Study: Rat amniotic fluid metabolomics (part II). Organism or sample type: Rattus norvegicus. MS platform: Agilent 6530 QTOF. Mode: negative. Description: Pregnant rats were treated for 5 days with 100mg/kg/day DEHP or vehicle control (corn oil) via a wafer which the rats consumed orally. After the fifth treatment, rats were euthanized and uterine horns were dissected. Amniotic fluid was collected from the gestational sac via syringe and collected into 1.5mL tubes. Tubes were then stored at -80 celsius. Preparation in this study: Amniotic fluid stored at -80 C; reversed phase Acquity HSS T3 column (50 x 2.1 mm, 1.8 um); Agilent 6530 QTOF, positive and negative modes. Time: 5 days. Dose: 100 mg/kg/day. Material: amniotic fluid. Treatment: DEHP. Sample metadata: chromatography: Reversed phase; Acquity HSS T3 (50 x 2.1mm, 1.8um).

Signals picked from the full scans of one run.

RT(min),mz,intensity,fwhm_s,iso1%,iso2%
0.64,492.999,1.3e3,2,-,-
0.64,228.812,1.2e3,5,-,-
0.65,539.140,3.8e3,4,-,-
0.65,114.055,3.7e3,3,-,-
0.65,447.136,3.0e3,3,-,-
0.65,220.080,3.0e3,4,-,-
0.65,435.044,2.9e3,3,-,-
0.65,283.072,2.9e3,4,-,-
0.65,187.109,2.8e3,3,-,-
0.65,132.033,2.8e3,4,-,-
0.65,329.109,2.6e3,3,-,-
0.65,177.039,2.2e3,2,-,-
0.65,424.017,1.6e3,2,-,-
0.65,412.008,1.5e3,2,-,-
0.66,212.966,4.6e3,2,-,-
0.66,240.062,3.8e3,2,-,-
0.66,376.103,3.5e3,2,-,-
0.66,188.102,3.2e3,3,-,-
0.66,239.070,3.2e3,3,-,-
0.66,287.053,3.2e3,3,-,-
0.66,162.977,2.8e3,5,-,-
0.66,134.893,2.6e3,8,-,-
0.66,479.119,2.6e3,2,-,-
0.66,207.052,2.5e3,4,-,-
0.66,295.053,2.4e3,3,-,-
0.66,348.075,2.4e3,3,-,-
0.66,632.205,2.4e3,3,-,-
0.66,418.114,2.3e3,3,-,-
0.66,197.933,2.2e3,3,-,-
0.66,103.004,2.1e3,5,-,-
0.66,169.024,1.9e3,3,-,-
0.66,373.978,1.8e3,3,-,-
0.66,290.088,1.7e3,3,-,-
0.66,541.138,1.5e3,3,-,-
0.66,204.085,1.4e3,3,-,-
0.66,297.026,1.4e3,2,-,-
0.66,332.065,1.4e3,5,-,-
0.66,597.093,1.3e3,3,-,-
0.66,337.084,1.3e3,3,-,-
0.66,164.976,1.1e3,3,-,-
0.67,302.015,3.7e3,4,-,-
0.67,201.988,2.7e3,3,-,-
0.67,260.070,2.4e3,3,-,-
0.67,278.056,2.3e3,4,-,-
0.67,176.994,1.9e3,5,-,-
0.67,673.232,1.9e3,3,-,-
0.67,320.933,1.8e3,4,-,-
0.67,181.970,1.8e3,4,-,-
0.68,327.918,4.7e3,3,-,-
0.68,267.072,3.1e3,3,-,-
0.68,387.877,3.0e3,3,-,-
0.68,68.052,2.7e3,3,-,-
0.68,411.109,2.5e3,2,-,-
0.68,447.835,1.3e3,5,-,-
0.68,158.044,1.2e3,4,-,-
0.68,127.040,1.2e3,2,-,-
0.69,116.036,4.8e3,4,-,-
0.69,142.994,3.9e3,3,-,-
0.69,329.917,3.7e3,4,-,-
0.69,262.883,2.8e3,3,-,-
0.69,260.885,2.8e3,3,-,-
0.69,385.878,2.7e3,3,-,-
0.69,122.985,2.4e3,3,-,-
0.69,320.842,1.9e3,4,-,-
0.69,152.996,1.7e3,4,-,-
0.69,307.937,1.6e3,5,-,-
0.69,224.958,4.6e3,2,-,-
0.69,282.916,3.0e3,3,-,-
0.69,322.994,1.4e3,3,-,-
0.69,340.873,1.3e3,3,-,-
0.69,358.036,1.1e3,5,-,-
0.70,404.027,4.0e3,3,-,-
0.70,286.933,3.0e3,4,-,-
0.70,426.010,2.7e3,3,-,-
0.70,301.019,2.7e3,3,-,-
0.70,231.998,2.0e3,3,-,-
0.70,264.951,1.8e3,3,-,-
0.70,642.696,1.3e3,4,-,-
0.70,319.020,1.1e3,4,-,-
0.70,563.910,9.7e2,2,-,-
0.70,504.795,9.6e2,3,-,-
0.70,484.786,9.2e2,5,-,-
0.71,213.001,4.3e3,4,-,-
0.71,508.948,4.2e3,3,-,-
0.71,193.815,4.1e3,4,-,-
0.71,315.885,4.0e3,3,28,66
0.71,446.833,3.9e3,4,-,-
0.71,381.009,3.6e3,3,-,-
0.71,468.815,3.2e3,4,-,-
0.71,442.982,2.7e3,2,-,-
0.71,349.040,2.6e3,3,-,-
0.71,464.967,2.5e3,3,-,-
0.71,389.036,2.5e3,3,-,-
0.71,466.817,2.5e3,4,-,-
0.71,351.866,2.4e3,4,-,-
0.71,73.041,2.3e3,3,-,-
0.71,350.900,2.3e3,4,-,-
0.71,646.847,2.1e3,3,-,-
0.71,588.888,2.0e3,2,-,-
0.71,353.861,2.0e3,3,-,-
